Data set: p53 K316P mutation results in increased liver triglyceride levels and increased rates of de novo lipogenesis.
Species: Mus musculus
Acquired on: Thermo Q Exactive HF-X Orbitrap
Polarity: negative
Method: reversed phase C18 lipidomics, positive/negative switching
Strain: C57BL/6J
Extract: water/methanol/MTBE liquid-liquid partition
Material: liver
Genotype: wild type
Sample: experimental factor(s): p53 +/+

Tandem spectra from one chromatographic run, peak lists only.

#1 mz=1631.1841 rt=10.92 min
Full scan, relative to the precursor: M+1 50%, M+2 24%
{"ions": [[305.2491, 1000], [283.2646, 621], [306.2527, 186], [284.2682, 122], [279.2334, 120], [769.5583, 80], [768.5533, 66], [305.2888, 55], [140.0111, 52], [329.2492, 51], [996.8385, 47], [303.2367, 42], [713.0102, 39], [614.2920, 38], [972.1865, 37], [241.6047, 35]]}

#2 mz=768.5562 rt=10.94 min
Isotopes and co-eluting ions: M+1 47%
{"ions": [[305.2488, 1000], [283.2638, 515], [61.0024, 94], [305.2122, 77], [152.8854, 59], [117.1321, 49], [252.7458, 49], [140.0108, 49], [307.3126, 47], [60.9992, 41]]}

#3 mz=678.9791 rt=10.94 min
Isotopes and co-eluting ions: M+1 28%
{"ions": [[166.9918, 1000], [678.9797, 214], [314.9869, 149], [302.2377, 104], [61.0046, 79], [214.8640, 52], [61.0079, 51], [595.9980, 50], [322.2648, 47], [232.0418, 44], [488.8334, 44], [90.0344, 43]]}

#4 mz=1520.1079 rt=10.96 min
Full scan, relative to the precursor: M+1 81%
{"ions": [[305.2488, 1000], [303.2333, 961], [283.2649, 509], [464.3175, 113], [750.5433, 112], [196.0379, 84], [768.5593, 83], [140.0113, 68], [279.2332, 56], [259.2435, 50], [480.3098, 46], [304.2406, 44], [773.8729, 43], [774.0324, 43], [446.3038, 39], [242.0694, 36], [256.3473, 35]]}

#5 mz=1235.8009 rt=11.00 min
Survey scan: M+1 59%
{"ions": [[290.0880, 1000], [87.0077, 569], [126.0552, 128], [302.1923, 104], [142.0500, 90], [1235.7914, 75], [357.3227, 62], [605.3005, 61], [1166.7238, 61], [844.8486, 54]]}

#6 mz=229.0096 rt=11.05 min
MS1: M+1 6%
{"ions": [[229.0095, 1000]]}

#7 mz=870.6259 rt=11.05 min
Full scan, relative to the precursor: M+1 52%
{"ions": [[305.2491, 1000], [297.2788, 489], [302.2341, 138], [61.0010, 91], [78.9576, 72], [358.9231, 71], [60.9982, 68], [363.6831, 68]]}

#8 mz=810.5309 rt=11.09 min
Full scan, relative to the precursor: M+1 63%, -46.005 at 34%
{"ions": [[283.2646, 1000], [305.2481, 561], [152.9951, 410], [78.9581, 299], [297.2807, 245], [302.1894, 231], [61.0088, 173], [279.2343, 162], [303.2336, 151], [419.2597, 93], [701.0393, 85], [355.4236, 83], [152.9513, 79], [709.3277, 78], [270.1548, 69], [70.0412, 66], [96.1155, 60]]}

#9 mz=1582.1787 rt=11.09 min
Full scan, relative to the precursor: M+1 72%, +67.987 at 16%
{"ions": [[331.2646, 1000], [283.2645, 612], [794.5703, 153], [140.0108, 63], [480.3107, 58], [279.2337, 47], [196.0377, 46], [311.2953, 41], [712.2560, 26], [327.2350, 25], [287.2733, 23], [1154.7793, 22], [1358.8104, 20], [303.2325, 20], [712.1290, 20]]}

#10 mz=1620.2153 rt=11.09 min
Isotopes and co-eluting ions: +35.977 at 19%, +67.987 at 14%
{"ions": [[281.2486, 1000], [283.2643, 389], [772.5830, 176], [255.2329, 108], [309.2809, 101], [711.8300, 32], [508.3409, 31], [168.0433, 28], [224.0690, 27], [283.2995, 24], [279.2329, 21]]}

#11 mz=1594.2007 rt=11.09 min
{"ions": [[281.2490, 1000], [255.2328, 989], [283.2646, 851], [279.2335, 301], [746.5717, 232], [772.5873, 223], [297.2780, 133], [309.2805, 131], [168.0425, 77], [224.0694, 55], [407.2672, 38], [280.2342, 37], [748.7670, 36], [508.3411, 36], [711.8896, 34], [756.5601, 34], [614.8292, 31], [110.3102, 28], [113.3976, 25]]}

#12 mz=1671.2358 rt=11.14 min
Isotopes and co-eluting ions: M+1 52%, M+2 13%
{"ions": [[281.2487, 1000], [303.2334, 590], [311.2957, 434], [283.2646, 395], [282.2516, 199], [772.5866, 150], [304.2358, 150], [284.2671, 131], [312.3000, 115], [822.6021, 113], [823.6031, 88], [773.5893, 82], [281.2141, 58], [168.0414, 58], [385.5795, 43], [456.7554, 38], [127.8421, 35]]}

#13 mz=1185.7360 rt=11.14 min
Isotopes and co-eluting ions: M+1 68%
{"ions": [[152.9951, 1000], [279.2332, 846], [433.2379, 224], [415.2255, 116], [171.0050, 59], [706.3566, 46], [1164.0300, 39], [610.3424, 36], [1012.0447, 35], [263.2997, 33], [381.4148, 31], [159.8916, 31]]}

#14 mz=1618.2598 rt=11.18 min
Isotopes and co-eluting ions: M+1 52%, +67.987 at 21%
{"ions": [[168.0424, 1000], [769.6259, 689], [770.6252, 604], [281.2491, 370], [743.6088, 256], [796.6556, 214], [283.2635, 192], [795.6396, 183], [279.2329, 173], [744.6134, 153], [255.2326, 132], [1207.0636, 109], [188.8693, 100], [133.5807, 100], [180.6115, 91], [321.2401, 90]]}

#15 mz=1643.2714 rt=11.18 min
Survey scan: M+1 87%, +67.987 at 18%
{"ions": [[795.6393, 1000], [168.0423, 676], [281.2488, 278], [769.6228, 254], [283.2643, 126], [772.5770, 66], [713.0146, 66], [973.5020, 54], [579.6487, 48], [793.2775, 47], [307.2650, 44], [279.2323, 42], [463.3279, 42], [128.4944, 41]]}

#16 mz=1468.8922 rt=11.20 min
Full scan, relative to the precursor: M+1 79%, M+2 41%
{"ions": [[306.0828, 1000], [1468.8931, 263], [158.0452, 204], [302.2378, 141], [113.0235, 136], [116.0344, 114], [1161.8027, 97], [154.0499, 93], [1244.4756, 86], [262.0945, 82], [218.0659, 70], [1286.3263, 67], [112.0387, 65], [909.8948, 61]]}

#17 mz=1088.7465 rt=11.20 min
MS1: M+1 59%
{"ions": [[197.1286, 1000], [155.0809, 709], [893.6112, 404], [310.2161, 374], [143.1177, 340], [1030.9839, 312], [101.0712, 304], [186.1245, 284], [478.4690, 281], [1088.7501, 280], [129.8922, 265], [1066.7073, 262], [110.9475, 238]]}

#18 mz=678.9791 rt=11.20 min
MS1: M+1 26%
{"ions": [[166.9919, 1000], [314.9871, 159], [678.9750, 136], [60.9987, 57], [61.0016, 55], [552.6547, 49], [485.0544, 48], [141.0511, 44]]}

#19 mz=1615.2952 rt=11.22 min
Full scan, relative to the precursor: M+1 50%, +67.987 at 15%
{"ions": [[168.0422, 1000], [743.6076, 623], [795.6405, 515], [744.6100, 383], [796.6446, 356], [769.6218, 266], [770.6217, 160], [626.3253, 66], [341.7728, 63], [1047.5287, 63], [254.1319, 61], [305.6519, 60], [217.4909, 58], [638.0776, 57], [354.1006, 57], [169.0446, 56]]}

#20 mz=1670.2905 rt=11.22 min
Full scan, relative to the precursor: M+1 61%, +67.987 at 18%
{"ions": [[795.6401, 1000], [168.0423, 916], [796.6436, 728], [279.2347, 317], [311.2958, 153], [713.2994, 117], [795.4938, 86], [302.1827, 83], [1372.3269, 82], [187.7331, 54], [159.6637, 50], [116.2259, 49], [169.0450, 48]]}

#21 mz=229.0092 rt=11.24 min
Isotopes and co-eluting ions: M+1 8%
{"ions": [[229.0091, 1000]]}

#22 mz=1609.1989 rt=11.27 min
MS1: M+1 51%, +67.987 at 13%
{"ions": [[303.2333, 1000], [311.2959, 736], [304.2368, 256], [312.2974, 190], [259.2437, 92], [794.5729, 89], [795.5699, 86], [196.0388, 74], [712.0361, 70], [302.2447, 69], [140.0103, 65], [303.1954, 65], [508.3433, 61], [1554.3711, 37], [263.3819, 34], [420.6722, 33], [678.1597, 33], [444.6750, 32], [195.8557, 30], [170.6940, 30], [219.8440, 30]]}

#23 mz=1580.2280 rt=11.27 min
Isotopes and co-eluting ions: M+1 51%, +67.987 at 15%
{"ions": [[303.2337, 1000], [311.2961, 566], [304.2369, 208], [794.5670, 103], [795.5716, 98], [312.3001, 98], [283.2643, 85], [259.2436, 81], [196.0379, 78], [712.1152, 59], [508.3424, 55], [140.0114, 48], [281.2477, 44], [309.2787, 43], [711.9877, 43], [752.4636, 42], [209.3745, 40], [609.1896, 37], [167.8699, 36], [114.4727, 36], [200.0151, 35], [111.6179, 34], [165.3212, 34], [329.2514, 34]]}

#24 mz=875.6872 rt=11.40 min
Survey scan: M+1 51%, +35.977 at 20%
{"ions": [[78.9580, 1000], [168.0426, 783], [815.6675, 212], [61.0025, 70], [61.0054, 69], [531.1991, 54], [604.3110, 53], [560.0066, 49], [435.7588, 48], [61.9872, 45], [208.9475, 43], [678.9557, 43], [173.1967, 43]]}

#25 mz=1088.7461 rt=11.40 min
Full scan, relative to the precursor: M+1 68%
{"ions": [[197.1297, 1000], [302.1919, 911], [155.0824, 779], [1088.7411, 747], [143.1184, 532], [256.2040, 525], [893.6104, 441], [849.1602, 323], [555.8198, 317], [658.5310, 300], [186.1257, 293], [207.9563, 281], [225.1615, 276]]}

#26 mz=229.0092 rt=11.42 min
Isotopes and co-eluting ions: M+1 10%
{"ions": [[229.0090, 1000], [188.9971, 5]]}

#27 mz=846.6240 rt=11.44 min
{"ions": [[331.2646, 1000], [281.2489, 949], [78.9579, 355], [214.8376, 331], [214.8640, 323], [297.2789, 303], [168.0425, 170], [295.2624, 149], [60.9803, 115], [778.5684, 86], [308.3634, 85], [521.1063, 78], [356.1190, 75], [145.8340, 69]]}

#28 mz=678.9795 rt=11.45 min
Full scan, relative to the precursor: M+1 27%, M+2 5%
{"ions": [[166.9919, 1000], [314.9857, 155], [112.9848, 118], [678.9789, 110], [61.0005, 84], [302.1884, 68], [68.9945, 53], [355.6869, 46], [172.2153, 31]]}

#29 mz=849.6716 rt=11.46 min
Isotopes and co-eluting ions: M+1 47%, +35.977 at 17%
{"ions": [[78.9579, 1000], [168.0424, 842], [789.6545, 265], [61.0082, 74], [122.9843, 57], [710.3700, 57], [474.2591, 48], [449.3270, 45], [61.0110, 44], [235.0801, 44], [342.1217, 39]]}

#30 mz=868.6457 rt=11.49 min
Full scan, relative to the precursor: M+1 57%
{"ions": [[303.2338, 1000], [302.1907, 386], [61.0078, 220], [522.3862, 142], [78.9577, 137], [61.0048, 128], [722.3430, 120], [676.2454, 109]]}

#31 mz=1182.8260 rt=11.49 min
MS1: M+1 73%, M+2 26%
{"ions": [[497.7271, 1000], [1021.7230, 997], [298.0050, 995], [163.8897, 932], [197.1291, 929], [703.8218, 909]]}

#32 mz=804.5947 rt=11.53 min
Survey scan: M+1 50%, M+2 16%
{"ions": [[303.2339, 1000], [327.2326, 865], [78.9582, 435], [283.2430, 313], [61.0029, 249], [140.0114, 232], [281.2478, 220], [61.0057, 213], [707.0014, 205], [59.0128, 194], [74.9769, 190], [727.4027, 181], [104.0667, 175], [375.4489, 172], [739.3594, 155], [167.8022, 153]]}

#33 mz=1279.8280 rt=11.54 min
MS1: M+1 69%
{"ions": [[306.0839, 1000], [158.0454, 341], [834.4655, 177], [707.1541, 173], [991.3899, 171], [116.0350, 165], [489.1633, 165], [783.8606, 153], [118.9306, 151], [488.1992, 146]]}

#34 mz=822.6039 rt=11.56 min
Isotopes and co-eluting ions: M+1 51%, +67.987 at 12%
{"ions": [[359.2960, 1000], [283.2637, 662], [61.0037, 197], [377.2913, 132], [78.9577, 102], [214.2053, 98], [527.1384, 97], [86.1048, 95], [59.0662, 94], [120.0061, 86]]}

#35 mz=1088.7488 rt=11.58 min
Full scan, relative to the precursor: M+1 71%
{"ions": [[197.1291, 1000], [155.0824, 740], [143.1185, 586], [186.1244, 531], [508.3554, 457], [1014.8760, 374], [256.2023, 342], [81.9036, 317]]}

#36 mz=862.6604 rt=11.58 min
{"ions": [[61.0034, 1000], [213.0138, 721], [368.2454, 531], [61.0065, 505], [375.9227, 485], [467.7703, 445]]}

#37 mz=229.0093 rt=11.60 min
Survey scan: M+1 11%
{"ions": [[229.0092, 1000]]}

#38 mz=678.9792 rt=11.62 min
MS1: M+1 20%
{"ions": [[166.9918, 1000], [314.9857, 229], [678.9776, 188], [61.0026, 85], [61.0057, 73], [665.3018, 52], [185.0497, 44], [97.9787, 43], [206.9834, 39]]}

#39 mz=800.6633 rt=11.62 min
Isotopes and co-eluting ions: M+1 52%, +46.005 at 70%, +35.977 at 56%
{"ions": [[89.0233, 1000], [59.0126, 915], [71.0127, 517], [119.0342, 443], [101.0229, 418], [255.2328, 325], [394.3683, 299], [61.0047, 251], [113.0231, 247], [302.2372, 203], [382.3696, 192], [337.3097, 191], [638.6061, 159], [281.2475, 136], [85.0287, 116]]}

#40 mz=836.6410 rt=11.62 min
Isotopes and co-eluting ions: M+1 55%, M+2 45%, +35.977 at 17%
{"ions": [[303.2319, 1000], [217.2691, 632], [78.9577, 325], [89.0230, 304]]}

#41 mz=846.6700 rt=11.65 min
{"ions": [[303.2329, 1000], [89.0232, 367], [59.0129, 306], [78.9580, 215], [71.0126, 176], [119.0344, 169], [339.3277, 149], [101.0235, 147], [196.0383, 136], [279.2318, 124], [394.3685, 123], [140.0116, 121], [61.0056, 119], [259.2443, 111], [703.2447, 105], [281.2422, 102], [88.1115, 97], [322.1348, 93], [656.7916, 81]]}

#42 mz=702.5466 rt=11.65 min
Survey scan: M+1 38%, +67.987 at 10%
{"ions": [[255.2325, 1000], [60.9997, 101], [78.9578, 78], [283.2649, 68], [61.0029, 64], [464.3116, 54], [464.2224, 52], [195.8347, 46]]}

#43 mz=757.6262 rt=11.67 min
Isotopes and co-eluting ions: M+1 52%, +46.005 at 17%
{"ions": [[78.9579, 1000], [168.0421, 762], [61.0054, 220], [757.6235, 218], [309.2785, 157], [724.5506, 127], [628.1962, 121], [544.8009, 116], [159.0249, 113], [585.0637, 108], [417.7329, 103]]}

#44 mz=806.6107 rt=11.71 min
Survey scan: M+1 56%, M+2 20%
{"ions": [[302.2378, 1000], [61.0042, 905], [255.2329, 687], [61.0072, 675], [329.2477, 584], [101.9427, 538], [672.2025, 505], [279.2338, 498], [192.8246, 483], [271.7176, 453]]}

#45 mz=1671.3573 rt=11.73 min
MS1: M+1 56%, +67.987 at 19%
{"ions": [[797.6552, 1000], [168.0424, 750], [798.6581, 682], [169.0459, 30]]}

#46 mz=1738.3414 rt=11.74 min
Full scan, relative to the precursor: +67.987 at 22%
{"ions": [[797.6556, 1000], [168.0423, 325], [302.2339, 113], [867.4975, 77], [219.1706, 66], [187.5077, 56], [195.4124, 54], [585.7327, 53], [215.8171, 52], [144.3996, 51], [261.6378, 50]]}

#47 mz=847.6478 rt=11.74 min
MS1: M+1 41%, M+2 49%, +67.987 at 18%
{"ions": [[78.9579, 1000], [168.0425, 737], [797.6541, 369], [61.0051, 214], [276.7966, 124], [68.9546, 117], [152.9312, 109], [62.0082, 95]]}

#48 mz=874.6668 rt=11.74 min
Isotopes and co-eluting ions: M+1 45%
{"ions": [[61.9872, 1000], [61.0012, 97], [78.9579, 58], [797.6579, 48], [824.2715, 46], [369.6795, 45], [691.3937, 39], [608.2086, 39], [115.9448, 38]]}

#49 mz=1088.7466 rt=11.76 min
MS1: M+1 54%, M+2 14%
{"ions": [[155.0819, 1000], [197.1295, 947], [256.2021, 616], [282.1836, 538], [186.1242, 509], [236.8261, 438], [143.1195, 419], [1050.3252, 403], [157.1331, 360], [204.0127, 349], [939.7549, 347], [147.1824, 344], [177.0726, 330], [474.0144, 312]]}

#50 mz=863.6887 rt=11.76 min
{"ions": [[61.0040, 1000], [213.0133, 887], [347.8385, 574], [72.9979, 481], [64.0850, 480], [135.9146, 421], [104.9142, 418]]}

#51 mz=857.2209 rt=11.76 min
{"ions": [[78.9579, 1000], [168.0425, 827], [797.6548, 392], [61.0044, 220], [139.0121, 106], [684.1636, 105]]}
